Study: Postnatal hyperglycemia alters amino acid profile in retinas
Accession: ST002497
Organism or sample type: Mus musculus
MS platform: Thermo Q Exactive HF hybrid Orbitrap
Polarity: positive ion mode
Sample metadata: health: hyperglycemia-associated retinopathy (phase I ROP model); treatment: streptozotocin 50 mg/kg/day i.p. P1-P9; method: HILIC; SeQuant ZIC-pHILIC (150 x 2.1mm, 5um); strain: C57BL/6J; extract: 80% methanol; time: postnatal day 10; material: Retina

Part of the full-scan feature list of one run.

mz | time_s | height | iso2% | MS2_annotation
171.149 | 11 | 1.2e6 | - | C9H19N2O+
146.980 | 15 | 9.1e5 | - |
114.092 | 15 | 4.7e5 | - |
128.954 | 120 | 1.2e6 | - |
234.077 | 135 | 9.0e5 | 3 |
171.113 | 138 | 8.1e5 | - | C8H15N2O2+
102.128 | 142 | 5.4e5 | - |
836.544 | 143 | 8.7e5 | 12 |
904.592 | 143 | 6.4e5 | 25 |
792.554 | 144 | 1.4e6 | - | C45H79NO8P+
834.601 | 148 | 5.9e6 | 14 | PC 40:6, C48H84NO8P [M+H]+
788.617 | 148 | 3.1e6 | 12 | PC 36:1, C44H86NO8P [M+H]+
878.570 | 148 | 1.1e6 | 17 | PC 44:12, C52H80NO8P [M+H]+
832.586 | 148 | 9.9e5 | - |
764.523 | 148 | 9.6e5 | 12 |
768.554 | 148 | 5.5e5 | 14 |
748.528 | 148 | 5.4e5 | - |
760.585 | 150 | 2.0e7 | 10 | PC 34:1, C42H82NO8P [M+H]+
734.570 | 150 | 1.6e7 | 10 |
806.570 | 150 | 7.9e6 | 20 | PC 38:6, C46H80NO8P [M+H]+
388.342 | 150 | 7.4e6 | 2 |
782.570 | 150 | 4.4e6 | 20 |
810.601 | 150 | 3.9e6 | 12 | PC 38:4, C46H84NO8P [M+H]+
786.601 | 150 | 2.2e6 | - |
780.554 | 150 | 5.0e5 | - |
732.554 | 152 | 8.6e6 | - |
371.315 | 152 | 7.9e6 | 2 |
758.570 | 152 | 3.8e6 | - |
706.539 | 153 | 6.3e6 | 9 | PC 30:0, C38H76NO8P [M+H]+
338.341 | 153 | 1.2e6 | - |
704.523 | 153 | 8.9e5 | - |
300.199 | 153 | 8.5e5 | - |
730.539 | 153 | 8.2e5 | - |
756.554 | 153 | 5.5e5 | - |
678.507 | 155 | 5.9e5 | 9 |
326.305 | 155 | 5.1e5 | - |
393.286 | 157 | 5.8e6 | 2 |
174.128 | 157 | 1.7e6 | - | 2,2,4-Trimethyl-1,2-dihydroquinoline, C12H15N [M+H]+
328.321 | 159 | 5.7e6 | 2 |
376.259 | 159 | 1.3e6 | - | C21H34N3O3+
293.191 | 159 | 5.0e5 | - |
284.295 | 159 | 4.7e5 | - |
307.190 | 159 | 4.5e5 | - |
300.290 | 162 | 2.7e6 | - |
259.190 | 162 | 1.3e6 | - |
307.217 | 162 | 7.4e5 | - |
430.203 | 162 | 7.0e5 | - |
279.232 | 162 | 5.0e5 | - |
404.206 | 163 | 5.0e7 | 3 | C22H30NO6+
387.180 | 163 | 2.9e7 | 3 | C22H27O6+
267.122 | 163 | 2.2e6 | - | C14H19O5+
105.070 | 163 | 1.7e6 | - | C8H9+
223.096 | 163 | 1.7e6 | - |
177.055 | 163 | 1.6e6 | - |
149.023 | 163 | 1.5e6 | - |
311.185 | 163 | 9.0e5 | - |
121.065 | 163 | 8.3e5 | - |
236.113 | 163 | 7.4e5 | - |
442.337 | 163 | 5.9e5 | - |
331.217 | 163 | 4.8e5 | - |
508.180 | 163 | 4.7e5 | - |
243.183 | 165 | 3.6e6 | - |
316.212 | 166 | 3.4e6 | - |
384.295 | 166 | 9.2e5 | - |
232.169 | 166 | 6.6e5 | - |
206.067 | 168 | 2.2e6 | - | C8H16NOS2+
215.158 | 168 | 7.7e5 | - |
116.053 | 168 | 7.1e5 | - |
300.159 | 169 | 3.8e6 | - |
326.253 | 169 | 7.8e5 | - |
199.180 | 171 | 7.2e6 | - | C11H23N2O+
203.121 | 172 | 1.4e6 | 4 |
309.227 | 172 | 8.1e5 | - |
624.272 | 172 | 5.4e5 | 35 |
207.159 | 172 | 4.9e5 | - |
243.127 | 172 | 4.7e5 | - |
524.371 | 172 | 4.4e5 | - |
229.137 | 174 | 1.1e7 | 4 | C11H21N2OS+
225.196 | 174 | 8.3e6 | - | Dicyclohexylurea, C13H24N2O [M+H]+
187.126 | 174 | 7.5e6 | 3 |
238.167 | 174 | 1.1e6 | - |
238.034 | 174 | 9.7e5 | 52 |
88.022 | 174 | 6.7e5 | - |
178.035 | 176 | 1.8e6 | 8 |
220.046 | 176 | 8.4e5 | - |
194.117 | 176 | 8.1e5 | - |
163.133 | 176 | 4.9e5 | - |
251.185 | 177 | 2.1e6 | - |
238.032 | 177 | 1.5e6 | 33 |
179.062 | 177 | 1.4e6 | 31 |
496.340 | 177 | 1.0e6 | - | LPC 16:0, C24H50NO7P [M+H]+
230.085 | 177 | 5.7e5 | - |
238.099 | 179 | 2.0e8 | 33 | Ketamine, C13H16ClNO [M+H]+
207.057 | 179 | 3.0e6 | 31 | C12H12ClO+
125.015 | 179 | 2.6e6 | 23 | C7H6Cl+
220.089 | 179 | 6.7e5 | 33 |
166.042 | 179 | 6.7e5 | 31 |
88.076 | 179 | 5.4e5 | - |
213.159 | 180 | 3.3e7 | - |
238.165 | 180 | 1.6e6 | 33 |
